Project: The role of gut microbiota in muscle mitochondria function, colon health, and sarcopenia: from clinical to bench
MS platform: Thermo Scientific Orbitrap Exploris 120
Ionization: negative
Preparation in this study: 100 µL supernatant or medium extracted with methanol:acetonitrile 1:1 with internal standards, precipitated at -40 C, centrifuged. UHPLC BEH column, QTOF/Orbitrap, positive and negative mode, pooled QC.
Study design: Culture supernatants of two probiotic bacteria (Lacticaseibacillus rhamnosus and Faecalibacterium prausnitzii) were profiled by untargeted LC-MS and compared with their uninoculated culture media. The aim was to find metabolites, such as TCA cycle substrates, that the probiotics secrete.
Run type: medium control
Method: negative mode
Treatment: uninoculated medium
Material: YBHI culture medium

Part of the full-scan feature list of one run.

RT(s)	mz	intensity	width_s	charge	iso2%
282	823.8	3.6e5	3	-	-
282	727.6	3.1e5	3	-	-
282	824.3	3.0e5	3	-	-
282	686.3	2.6e5	5	-	-
282	631.7	2.5e5	3	-	-
282	758.3	2.5e5	4	-	-
282	569.9	2.4e5	3	-	-
282	846.3	2.4e5	3	-	-
282	758.6	2.4e5	3	-	-
282	728.3	1.9e5	4	1	-
282	209.0	1.5e5	17	-	-
283	730.9	5.5e5	3	1	-
283	731.2	5.3e5	3	-	-
283	643.2	3.5e5	3	-	-
283	515.3	3.3e5	3	1	-
283	965.4	3.2e5	2	1	-
283	643.6	3.0e5	2	-	-
283	731.6	2.7e5	3	-	-
283	683.2	2.2e5	3	-	-
283	1096.9	2.2e5	4	1	-
283	1029.9	1.9e5	3	-	-
283	1097.4	1.8e5	4	-	-
283	659.7	1.8e5	5	-	-
283	787.3	1.7e5	2	-	-
283	686.6	1.7e5	3	-	-
283	685.9	1.6e5	3	-	-
283	758.9	1.5e5	3	-	-
283	959.6	1.4e5	2	-	-
283	643.9	1.4e5	2	-	-
284	190.0	1.0e6	16	-	-
284	894.8	2.9e5	3	1	-
284	654.2	2.6e5	3	-	-
284	754.6	2.6e5	4	1	-
284	895.3	2.1e5	5	-	-
284	863.8	2.1e5	3	-	-
284	812.3	1.8e5	2	-	-
284	596.2	1.8e5	3	-	-
284	754.2	1.8e5	3	1	-
284	898.8	1.6e5	3	-	-
284	812.6	1.5e5	2	-	-
284	654.7	1.4e5	4	-	-
284	618.7	1.5e6	3	1	-
284	619.2	8.3e5	3	-	-
284	864.3	1.5e5	5	-	-
285	124.0	2.9e5	28	-	-
285	291.1	1.9e5	7	-	-
285	314.9	1.8e5	3	-	-
286	405.1	3.2e5	5	-	-
286	295.0	2.2e5	15	-	-
286	641.1	1.8e5	3	1	-
288	165.0	1.6e5	3	-	-
288	402.2	1.5e5	5	-	-
288	347.2	1.9e6	5	1	-
288	156.1	1.5e6	5	1	-
288	195.0	1.4e6	4	-	-
288	271.1	7.7e5	3	-	-
288	255.1	4.3e5	7	-	-
288	217.1	4.2e5	9	-	-
288	497.3	2.2e5	3	1	-
288	203.1	2.0e5	5	-	-
288	793.4	1.9e5	7	-	-
288	317.1	1.8e5	7	-	-
288	613.3	1.6e5	4	-	-
288	581.3	1.5e5	4	-	-
289	695.4	1.7e6	5	1	5
289	369.2	5.2e5	4	-	-
289	967.5	4.9e5	5	1	9
289	554.3	4.7e5	3	1	-
289	869.6	2.5e5	4	1	-
290	271.1	5.7e5	5	-	-
290	530.3	5.2e5	3	-	-
290	283.3	2.1e5	4	-	-
291	469.2	5.6e5	5	1	-
291	815.4	1.5e5	7	1	-
292	619.3	2.7e6	8	1	-
292	445.2	1.0e6	8	1	-
292	154.1	9.2e5	7	-	-
292	717.3	3.2e5	9	1	-
292	641.3	2.6e5	7	1	-
292	467.1	2.2e5	11	-	-
292	104.0	2.0e5	7	-	-
292	280.1	1.7e5	12	-	-
292	266.1	1.6e5	9	-	-
292	159.0	1.6e5	5	-	-
292	195.1	1.5e6	7	1	-
292	325.2	3.3e5	5	1	-
292	341.2	2.6e5	5	-	-
292	203.1	2.5e5	5	-	-
292	327.2	2.4e5	5	-	-
292	739.3	2.1e5	3	-	-
292	891.4	2.0e5	7	1	-
292	667.4	1.6e5	3	-	-
293	319.1	1.9e6	4	1	5
293	177.0	9.5e5	52	1	-
293	179.1	9.3e5	12	-	-
293	543.2	8.0e5	6	1	-
293	161.0	7.4e5	15	1	12
293	227.1	5.2e5	5	1	10
293	487.2	3.7e5	5	1	19
293	309.2	3.7e5	4	-	-
293	313.1	3.5e5	3	-	-
293	565.2	3.3e5	6	1	-
293	167.0	2.6e5	34	-	-
293	467.2	2.4e5	3	-	-
293	292.1	2.4e5	7	-	-
293	283.3	1.9e5	3	-	-
293	316.1	1.8e5	8	-	-
293	165.0	1.8e5	10	-	-
293	483.3	1.7e5	3	-	-
293	188.1	1.6e5	13	-	-
293	224.2	1.5e5	9	-	-
293	115.0	1.4e5	21	-	-
294	239.0	8.3e5	11	-	-
294	176.1	5.9e5	13	-	-
294	293.1	5.1e5	5	-	-
294	104.0	2.6e5	5	-	-
294	663.1	1.6e5	7	-	-
294	202.1	1.5e5	7	-	-
294	391.0	3.0e5	8	-	-
294	641.1	2.0e5	7	-	-
295	132.0	6.8e5	15	-	-
295	176.9	4.5e5	23	-	-
295	293.1	4.1e5	9	-	-
295	265.1	3.3e5	9	-	-
295	405.1	2.0e5	8	-	-
295	489.0	1.7e5	9	-	-
296	141.0	8.1e5	6	-	-
296	309.2	2.7e5	3	-	-
296	159.0	1.6e5	8	-	-
296	311.0	1.5e5	23	-	-
298	75.0	4.5e5	55	-	-
298	386.3	2.5e5	9	1	-
304	295.0	1.2e6	5	-	-
306	295.0	1.6e6	3	-	-
306	372.3	1.5e5	5	-	-
308	314.9	1.6e5	21	-	-
308	101.0	8.2e5	66	-	-
308	124.0	5.0e5	50	-	-
308	373.0	3.4e5	3	1	-
310	283.3	2.2e5	11	-	-
310	216.9	2.1e5	26	-	-
310	296.0	1.7e5	10	-	-
310	198.9	1.6e5	28	-	-
311	373.0	6.8e5	3	1	-
311	294.0	5.7e5	16	-	-
311	291.1	2.3e5	12	-	-
311	254.9	2.1e5	13	-	-
312	190.0	3.0e6	20	-	-
312	295.0	2.2e6	12	-	-
312	172.0	3.9e5	20	-	-
312	252.9	4.8e5	14	-	-
312	312.9	2.6e5	13	1	-
313	234.9	8.6e5	13	1	-
313	373.0	7.6e5	3	1	-
313	372.0	2.0e5	12	-	-
313	215.1	1.4e5	20	-	-
315	174.9	1.6e6	15	1	-
315	293.2	1.6e5	11	-	-
315	171.0	1.5e5	22	-	-
316	237.0	2.1e5	16	1	-
317	112.0	4.8e5	35	-	-
317	239.0	4.4e5	21	-	-
317	315.0	1.6e5	11	-	-
319	283.3	2.0e5	19	1	-
321	309.2	2.0e5	29	-	-
321	253.0	2.0e5	3	-	-
323	155.0	3.7e5	46	-	-
323	293.2	2.0e5	27	1	-
325	177.0	2.1e5	5	-	-
326	336.9	2.7e5	27	1	-
326	197.0	1.5e5	28	-	-
334	106.0	1.8e5	6	1	-
335	283.3	1.9e5	4	-	-
340	283.3	1.9e5	8	-	-
352	283.3	2.0e5	10	-	-
